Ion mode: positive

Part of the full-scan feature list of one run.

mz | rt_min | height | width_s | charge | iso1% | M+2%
700.639 | 17.66 | 5.4e1 | 6 | - | - | -
698.637 | 17.66 | 5.4e1 | 8 | - | - | -
684.611 | 17.66 | 5.0e1 | 5 | - | - | -
129.985 | 17.66 | 2.7e1 | 10 | - | - | -
480.446 | 17.66 | 2.7e1 | 4 | - | - | -
1217.749 | 17.66 | 2.3e1 | 7 | - | - | -
804.786 | 17.66 | 1.9e1 | 7 | - | - | -
1059.750 | 17.66 | 1.8e1 | 8 | - | - | -
522.487 | 17.67 | 7.1e1 | 8 | 1 | 53 | -
553.543 | 17.67 | 5.7e1 | 6 | - | - | -
687.631 | 17.67 | 4.6e1 | 5 | - | - | -
599.515 | 17.67 | 4.4e1 | 8 | - | - | -
673.859 | 17.67 | 4.4e1 | 7 | - | - | -
265.955 | 17.68 | 8.1e1 | 4 | - | - | -
658.611 | 17.68 | 7.6e1 | 8 | - | - | -
642.585 | 17.68 | 6.3e1 | 7 | - | - | -
603.536 | 17.68 | 6.1e1 | 4 | - | - | -
573.501 | 17.68 | 4.2e1 | 12 | - | - | -
1142.714 | 17.68 | 3.4e1 | 4 | - | - | -
530.818 | 17.68 | 2.3e1 | 6 | - | - | -
534.488 | 17.69 | 8.0e1 | 10 | - | - | -
551.509 | 17.69 | 6.3e1 | 3 | - | - | -
591.549 | 17.69 | 6.2e1 | 4 | - | - | -
741.842 | 17.69 | 4.3e1 | 4 | - | - | -
518.452 | 17.69 | 4.1e1 | 8 | - | - | -
669.580 | 17.69 | 3.8e1 | 5 | - | - | -
625.636 | 17.69 | 3.8e1 | 4 | - | - | -
625.525 | 17.69 | 3.5e1 | 10 | - | - | -
517.434 | 17.69 | 2.5e1 | 11 | - | - | -
577.535 | 17.70 | 6.9e1 | 6 | - | - | -
686.650 | 17.70 | 6.1e1 | 3 | - | - | -
563.527 | 17.70 | 5.7e1 | 9 | - | - | -
696.647 | 17.70 | 4.8e1 | 7 | - | - | -
855.806 | 17.70 | 3.0e1 | 6 | - | - | -
511.492 | 17.70 | 3.0e1 | 11 | - | - | -
422.334 | 17.70 | 1.9e1 | 6 | - | - | -
586.514 | 17.71 | 5.4e1 | 6 | - | - | -
601.533 | 17.71 | 5.2e1 | 4 | - | - | -
469.915 | 17.71 | 5.2e1 | 4 | - | - | -
639.530 | 17.71 | 3.2e1 | 4 | - | - | -
545.473 | 17.71 | 3.0e1 | 4 | - | - | -
649.621 | 17.72 | 7.5e1 | 3 | - | - | -
597.604 | 17.72 | 5.1e1 | 6 | - | - | -
1178.737 | 17.72 | 3.1e1 | 5 | - | - | -
809.843 | 17.72 | 3.1e1 | 5 | - | - | -
763.511 | 17.72 | 2.5e1 | 6 | - | - | -
470.466 | 17.72 | 2.1e1 | 4 | - | - | -
695.493 | 17.72 | 2.1e1 | 6 | - | - | -
589.535 | 17.72 | 7.0e1 | 10 | - | - | -
628.568 | 17.72 | 6.5e1 | 6 | - | - | -
718.707 | 17.72 | 6.2e1 | 6 | - | - | -
614.554 | 17.72 | 6.1e1 | 8 | - | - | -
657.590 | 17.72 | 5.3e1 | 10 | - | - | -
728.691 | 17.72 | 4.4e1 | 7 | - | - | -
559.482 | 17.72 | 4.4e1 | 6 | - | - | -
504.441 | 17.72 | 3.0e1 | 13 | - | - | -
530.467 | 17.72 | 3.0e1 | 4 | - | - | -
647.604 | 17.73 | 7.9e1 | 8 | - | - | -
551.519 | 17.73 | 6.9e1 | 7 | - | - | -
629.557 | 17.73 | 6.3e1 | 2 | - | - | -
685.614 | 17.73 | 4.8e1 | 9 | - | - | -
692.675 | 17.74 | 8.2e1 | 7 | - | - | -
690.672 | 17.74 | 7.8e1 | 5 | - | - | -
656.592 | 17.74 | 7.2e1 | 11 | - | - | -
678.676 | 17.74 | 6.8e1 | 5 | - | - | -
563.516 | 17.74 | 6.7e1 | 25 | - | - | -
575.509 | 17.74 | 6.6e1 | 9 | - | - | -
659.597 | 17.74 | 6.1e1 | 3 | - | - | -
611.615 | 17.74 | 5.5e1 | 5 | - | - | -
546.490 | 17.74 | 5.0e1 | 8 | - | - | -
730.690 | 17.74 | 4.4e1 | 3 | - | - | -
802.770 | 17.74 | 4.2e1 | 4 | - | - | -
687.639 | 17.74 | 3.7e1 | 3 | - | - | -
447.892 | 17.74 | 3.3e1 | 9 | - | - | -
574.517 | 17.75 | 7.9e1 | 7 | - | - | -
577.532 | 17.75 | 7.1e1 | 4 | - | - | -
666.661 | 17.75 | 6.8e1 | 6 | - | - | -
702.661 | 17.75 | 6.7e1 | 10 | - | - | -
661.630 | 17.75 | 6.3e1 | 18 | - | - | -
716.677 | 17.75 | 5.5e1 | 3 | - | - | -
668.600 | 17.75 | 4.7e1 | 5 | - | - | -
492.441 | 17.75 | 3.7e1 | 6 | - | - | -
726.663 | 17.75 | 3.3e1 | 5 | - | - | -
481.455 | 17.75 | 1.7e1 | 4 | - | - | -
491.426 | 17.75 | 1.7e1 | 5 | - | - | -
591.540 | 17.76 | 8.1e1 | 6 | - | - | -
672.620 | 17.76 | 7.5e1 | 17 | - | - | -
678.663 | 17.76 | 7.0e1 | 16 | - | - | -
651.634 | 17.76 | 5.8e1 | 5 | - | - | -
682.618 | 17.76 | 5.2e1 | 3 | - | - | -
385.285 | 17.76 | 1.7e1 | 5 | - | - | -
554.553 | 17.77 | 8.2e1 | 8 | - | - | -
603.547 | 17.77 | 7.4e1 | 7 | - | - | -
617.559 | 17.77 | 7.3e1 | 4 | - | - | -
560.498 | 17.77 | 6.8e1 | 6 | - | - | -
721.579 | 17.77 | 6.6e1 | 4 | - | - | -
512.506 | 17.77 | 5.6e1 | 13 | - | - | -
720.723 | 17.77 | 4.4e1 | 3 | - | - | -
571.485 | 17.77 | 3.8e1 | 3 | - | - | -
482.457 | 17.77 | 3.2e1 | 4 | - | - | -
557.454 | 17.77 | 2.9e1 | 5 | - | - | -
519.457 | 17.77 | 2.8e1 | 5 | - | - | -
938.761 | 17.77 | 2.5e1 | 4 | - | - | -
619.580 | 17.77 | 8.2e1 | 6 | - | - | -
588.528 | 17.77 | 7.8e1 | 7 | - | - | -
637.625 | 17.77 | 6.9e1 | 11 | - | - | -
677.663 | 17.77 | 5.5e1 | 4 | - | - | -
671.602 | 17.77 | 5.3e1 | 5 | - | - | -
549.503 | 17.77 | 5.0e1 | 7 | - | - | -
496.472 | 17.77 | 4.4e1 | 12 | - | - | -
558.488 | 17.77 | 4.1e1 | 6 | - | - | -
547.476 | 17.77 | 3.9e1 | 6 | - | - | -
667.679 | 17.77 | 3.2e1 | 6 | - | - | -
497.472 | 17.77 | 2.8e1 | 5 | - | - | -
674.643 | 17.78 | 8.1e1 | 5 | - | - | -
688.659 | 17.78 | 7.7e1 | 7 | - | - | -
338.333 | 17.78 | 3.5e1 | 6 | - | - | -
469.910 | 17.78 | 3.4e1 | 3 | - | - | -
537.507 | 17.79 | 6.0e1 | 22 | - | - | -
544.478 | 17.79 | 3.2e1 | 3 | - | - | -
736.641 | 17.80 | 2.6e1 | 4 | - | - | -
487.807 | 17.81 | 8.0e1 | 2 | - | - | -
654.642 | 17.81 | 4.1e1 | 3 | - | - | -
697.616 | 17.81 | 2.7e1 | 4 | - | - | -
284.903 | 17.82 | 6.1e1 | 4 | - | - | -
137.963 | 17.83 | 4.8e1 | 3 | - | - | -
124.956 | 17.83 | 3.8e1 | 5 | - | - | -
108.960 | 17.83 | 2.8e1 | 3 | - | - | -
147.963 | 17.84 | 4.1e1 | 4 | - | - | -
130.003 | 17.84 | 1.8e1 | 9 | - | - | -
169.974 | 17.85 | 6.4e1 | 6 | - | - | -
239.885 | 17.85 | 5.8e1 | 5 | - | - | -
137.984 | 17.85 | 3.4e1 | 5 | - | - | -
254.910 | 17.86 | 5.1e1 | 4 | - | - | -
430.727 | 17.87 | 1.7e1 | 2 | - | - | -
459.730 | 17.87 | 1.6e1 | 6 | - | - | -
174.951 | 17.88 | 4.3e1 | 4 | - | - | -
360.794 | 17.88 | 2.0e1 | 6 | - | - | -
320.870 | 17.89 | 5.5e1 | 4 | - | - | -
203.967 | 17.89 | 4.1e1 | 3 | - | - | -
133.926 | 17.89 | 4.0e1 | 5 | - | - | -
129.955 | 17.89 | 2.3e1 | 5 | - | - | -
112.956 | 17.90 | 7.4e1 | 19 | - | - | -
370.825 | 17.90 | 4.1e1 | 4 | - | - | -
160.948 | 17.90 | 3.7e1 | 5 | - | - | -
291.855 | 17.90 | 1.9e1 | 6 | - | - | -
301.898 | 17.91 | 2.0e1 | 5 | - | - | -
122.961 | 17.91 | 1.5e1 | 8 | - | - | -
139.961 | 17.92 | 6.2e1 | 3 | - | - | -
126.962 | 17.92 | 4.2e1 | 3 | - | - | -
363.790 | 17.92 | 2.9e1 | 3 | - | - | -
142.960 | 17.93 | 5.9e1 | 5 | - | - | -
143.955 | 17.93 | 3.9e1 | 9 | - | - | -
263.859 | 17.93 | 3.2e1 | 4 | - | - | -
183.970 | 17.93 | 2.7e1 | 3 | - | - | -
351.866 | 17.93 | 1.6e1 | 5 | - | - | -
169.972 | 17.94 | 6.8e1 | 2 | - | - | -
232.931 | 17.94 | 2.8e1 | 6 | - | - | -
146.974 | 17.94 | 2.1e1 | 6 | - | - | -
109.019 | 17.94 | 1.7e1 | 4 | - | - | -
309.840 | 17.94 | 3.4e1 | 3 | - | - | -
500.753 | 17.94 | 2.9e1 | 4 | - | - | -
472.764 | 17.94 | 2.1e1 | 4 | - | - | -
136.458 | 17.94 | 1.4e1 | 13 | - | - | -
171.990 | 17.95 | 6.2e1 | 9 | - | - | -
416.749 | 17.95 | 1.8e1 | 2 | - | - | -
486.759 | 17.95 | 1.7e1 | 5 | - | - | -
276.888 | 17.95 | 1.5e1 | 7 | - | - | -
185.915 | 17.96 | 2.0e1 | 7 | - | - | -
129.952 | 17.97 | 1.9e1 | 4 | - | - | -
225.889 | 17.97 | 1.8e1 | 6 | - | - | -
310.846 | 17.98 | 4.9e1 | 18 | - | - | -
386.828 | 17.98 | 4.8e1 | 5 | - | - | -
110.517 | 17.98 | 3.7e1 | 11 | - | - | -
236.943 | 17.98 | 3.7e1 | 3 | - | - | -
336.849 | 17.98 | 2.3e1 | 3 | - | - | -
402.822 | 17.98 | 2.0e1 | 5 | - | - | -
131.925 | 17.98 | 1.9e1 | 5 | - | - | -
305.861 | 17.99 | 5.1e1 | 3 | - | - | -
455.754 | 17.99 | 3.1e1 | 6 | - | - | -
410.773 | 17.99 | 2.5e1 | 3 | - | - | -
235.941 | 17.99 | 1.9e1 | 5 | - | - | -
138.979 | 17.99 | 1.7e1 | 5 | - | - | -
607.642 | 17.99 | 1.6e1 | 4 | - | - | -
147.966 | 17.99 | 6.6e1 | 14 | - | - | -
185.956 | 17.99 | 4.6e1 | 10 | - | - | -
169.975 | 17.99 | 4.5e1 | 3 | - | - | -
503.746 | 17.99 | 2.6e1 | 7 | - | - | -
152.987 | 17.99 | 1.6e1 | 8 | - | - | -
124.954 | 17.99 | 1.6e1 | 5 | - | - | -
148.469 | 17.99 | 1.5e1 | 6 | - | - | -
581.684 | 17.99 | 1.3e1 | 4 | - | - | -
210.920 | 18.00 | 6.6e1 | 8 | - | - | -
125.469 | 18.00 | 2.5e1 | 6 | - | - | -
134.475 | 18.00 | 1.9e1 | 5 | - | - | -
261.878 | 18.00 | 1.8e1 | 2 | - | - | -
386.822 | 18.01 | 5.4e1 | 5 | - | - | -
415.751 | 18.01 | 2.0e1 | 3 | - | - | -
334.865 | 18.02 | 8.1e1 | 13 | - | - | -
338.833 | 18.02 | 5.7e1 | 7 | - | - | -
293.846 | 18.02 | 4.8e1 | 4 | - | - | -
303.884 | 18.02 | 2.6e1 | 5 | - | - | -
484.779 | 18.02 | 2.0e1 | 6 | - | - | -
398.767 | 18.02 | 1.5e1 | 4 | - | - | -
173.946 | 18.02 | 1.4e1 | 7 | - | - | -
223.909 | 18.03 | 3.4e1 | 6 | - | - | -
490.709 | 18.03 | 1.7e1 | 3 | - | - | -
139.964 | 18.04 | 5.5e1 | 4 | - | - | -
110.515 | 18.04 | 2.5e1 | 6 | - | - | -
165.446 | 18.05 | 5.5e1 | 8 | - | - | -
455.756 | 18.05 | 2.6e1 | 3 | - | - | -
249.387 | 18.05 | 2.3e1 | 5 | - | - | -
334.869 | 18.05 | 8.2e1 | 10 | - | - | -
174.447 | 18.05 | 1.6e1 | 6 | - | - | -
307.845 | 18.05 | 1.3e1 | 4 | - | - | -
293.841 | 18.06 | 6.1e1 | 9 | - | - | -
246.862 | 18.06 | 5.5e1 | 6 | - | - | -
386.829 | 18.06 | 4.6e1 | 3 | - | - | -
275.888 | 18.06 | 3.0e1 | 4 | - | - | -
127.453 | 18.06 | 1.5e1 | 8 | - | - | -
503.759 | 18.07 | 2.1e1 | 3 | - | - | -
531.729 | 18.07 | 1.9e1 | 3 | - | - | -
144.931 | 18.07 | 1.9e1 | 6 | - | - | -
159.965 | 18.08 | 6.8e1 | 26 | - | - | -
578.645 | 18.08 | 1.6e1 | 5 | - | - | -
339.830 | 18.09 | 1.4e1 | 6 | - | - | -
309.835 | 18.10 | 1.7e1 | 5 | - | - | -
442.760 | 18.10 | 1.3e1 | 2 | - | - | -
139.962 | 18.10 | 5.8e1 | 7 | - | - | -
210.921 | 18.10 | 3.1e1 | 3 | - | - | -
287.884 | 18.11 | 6.0e1 | 15 | - | - | -
293.845 | 18.11 | 5.2e1 | 4 | - | - | -
171.993 | 18.11 | 3.6e1 | 9 | - | - | -
236.943 | 18.11 | 2.0e1 | 8 | - | - | -
114.964 | 18.12 | 7.3e1 | 26 | - | - | -
305.876 | 18.12 | 4.5e1 | 7 | - | - | -
263.859 | 18.12 | 3.5e1 | 15 | - | - | -
169.975 | 18.12 | 2.3e1 | 6 | - | - | -
115.966 | 18.13 | 5.0e1 | 10 | - | - | -
131.926 | 18.13 | 1.6e1 | 6 | - | - | -
363.788 | 18.14 | 3.2e1 | 7 | - | - | -
562.656 | 18.14 | 1.5e1 | 3 | - | - | -
153.939 | 18.16 | 2.0e1 | 6 | - | - | -
318.788 | 18.16 | 1.4e1 | 6 | - | - | -
143.957 | 18.16 | 4.5e1 | 28 | - | - | -
203.394 | 18.20 | 1.3e1 | 7 | - | - | -
117.929 | 18.21 | 2.3e1 | 10 | - | - | -
338.835 | 18.22 | 4.2e1 | 3 | - | - | -
145.928 | 18.22 | 3.8e1 | 6 | - | - | -
186.953 | 18.23 | 6.6e1 | 11 | - | - | -
156.969 | 18.23 | 1.9e1 | 4 | - | - | -
236.946 | 18.23 | 1.4e1 | 5 | - | - | -
334.869 | 18.24 | 2.5e1 | 4 | - | - | -
235.863 | 18.24 | 1.4e1 | 3 | - | - | -
112.953 | 18.25 | 2.9e1 | 4 | - | - | -
234.941 | 18.26 | 3.5e1 | 5 | - | - | -
140.957 | 18.27 | 1.5e1 | 4 | - | - | -
144.935 | 18.27 | 1.6e1 | 4 | - | - | -
414.731 | 18.28 | 3.0e1 | 6 | - | - | -
154.973 | 18.29 | 4.6e1 | 5 | - | - | -
310.846 | 18.29 | 3.3e1 | 5 | - | - | -
117.934 | 18.30 | 2.6e1 | 7 | - | - | -
276.885 | 18.30 | 1.8e1 | 6 | - | - | -
117.953 | 18.32 | 1.7e1 | 4 | - | - | -
182.975 | 18.32 | 4.8e1 | 3 | - | - | -
149.949 | 18.32 | 1.6e1 | 8 | - | - | -
146.940 | 18.33 | 1.4e1 | 7 | - | - | -
126.953 | 18.33 | 1.3e1 | 5 | - | - | -
234.946 | 18.34 | 2.5e1 | 5 | - | - | -
259.882 | 18.34 | 2.1e1 | 3 | - | - | -
139.962 | 18.36 | 5.2e1 | 14 | - | - | -
234.941 | 18.36 | 2.3e1 | 4 | - | - | -
186.956 | 18.37 | 4.8e1 | 5 | - | - | -
145.929 | 18.37 | 4.6e1 | 4 | - | - | -
287.878 | 18.37 | 2.1e1 | 4 | - | - | -
338.841 | 18.38 | 3.1e1 | 6 | - | - | -
142.961 | 18.39 | 4.1e1 | 6 | - | - | -
163.935 | 18.39 | 1.4e1 | 5 | - | - | -
159.965 | 18.40 | 3.9e1 | 4 | - | - | -
263.853 | 18.40 | 1.8e1 | 5 | - | - | -
135.940 | 18.40 | 1.5e1 | 9 | - | - | -
100.934 | 18.41 | 1.4e1 | 3 | - | - | -
111.967 | 18.43 | 2.4e1 | 10 | - | - | -
115.969 | 18.44 | 2.2e1 | 8 | - | - | -
310.847 | 18.44 | 2.0e1 | 4 | - | - | -
186.952 | 18.45 | 4.7e1 | 10 | - | - | -
117.936 | 18.45 | 3.3e1 | 4 | - | - | -
145.932 | 18.46 | 4.3e1 | 4 | - | - | -
159.961 | 18.46 | 3.7e1 | 4 | - | - | -
263.860 | 18.46 | 2.3e1 | 4 | - | - | -
128.950 | 18.51 | 5.9e1 | 14 | - | - | -
258.880 | 18.51 | 3.8e1 | 8 | - | - | -
139.959 | 18.52 | 4.1e1 | 8 | - | - | -
112.955 | 18.53 | 2.2e1 | 12 | - | - | -
100.932 | 18.53 | 1.8e1 | 4 | - | - | -
107.954 | 18.55 | 1.4e1 | 5 | - | - | -
246.861 | 18.57 | 2.9e1 | 9 | - | - | -
159.966 | 18.59 | 3.2e1 | 11 | - | - | -
146.933 | 18.59 | 1.4e1 | 11 | - | - | -
186.956 | 18.60 | 4.3e1 | 7 | - | - | -
117.933 | 18.65 | 4.0e1 | 16 | - | - | -
145.929 | 18.65 | 3.9e1 | 7 | - | - | -
143.956 | 18.65 | 3.6e1 | 8 | - | - | -
107.950 | 18.65 | 2.0e1 | 16 | - | - | -
135.945 | 18.65 | 2.8e1 | 4 | - | - | -
193.915 | 18.74 | 2.0e1 | 3 | - | - | -
143.958 | 18.75 | 3.6e1 | 7 | - | - | -
186.955 | 18.75 | 2.9e1 | 6 | - | - | -
128.951 | 18.76 | 5.0e1 | 16 | - | - | -
130.962 | 18.78 | 4.2e1 | 11 | - | - | -
145.931 | 18.80 | 4.8e1 | 3 | - | - | -
118.940 | 18.82 | 4.2e1 | 38 | - | - | -
139.958 | 18.84 | 1.7e1 | 4 | - | - | -
258.882 | 18.86 | 3.9e1 | 2 | - | - | -
258.878 | 18.92 | 2.0e1 | 5 | - | - | -
142.953 | 18.93 | 2.0e1 | 2 | - | - | -
186.952 | 18.95 | 3.1e1 | 8 | - | - | -
146.936 | 18.98 | 1.9e1 | 6 | - | - | -
145.927 | 18.99 | 4.6e1 | 9 | - | - | -
100.930 | 19.00 | 1.6e1 | 9 | - | - | -
135.944 | 19.01 | 3.5e1 | 20 | - | - | -
118.941 | 19.05 | 4.6e1 | 26 | - | - | -
143.957 | 19.05 | 3.1e1 | 10 | - | - | -
142.957 | 19.07 | 2.2e1 | 10 | - | - | -
163.936 | 19.08 | 1.8e1 | 6 | - | - | -
107.946 | 19.08 | 1.5e1 | 4 | - | - | -
145.923 | 19.09 | 3.7e1 | 4 | - | - | -
135.943 | 19.09 | 2.6e1 | 10 | - | - | -
145.930 | 19.12 | 4.4e1 | 12 | - | - | -
143.953 | 19.14 | 2.5e1 | 4 | - | - | -
139.957 | 19.14 | 1.6e1 | 3 | - | - | -
163.935 | 19.17 | 1.6e1 | 2 | - | - | -
186.957 | 19.19 | 3.4e1 | 8 | - | - | -
139.964 | 19.21 | 1.4e1 | 4 | - | - | -
258.880 | 19.25 | 1.4e1 | 10 | - | - | -
130.961 | 19.33 | 2.4e1 | 5 | - | - | -
258.887 | 19.36 | 1.3e1 | 5 | - | - | -
146.939 | 19.42 | 1.8e1 | 4 | - | - | -
258.881 | 19.42 | 1.8e1 | 4 | - | - | -
139.964 | 19.47 | 1.5e1 | 3 | - | - | -
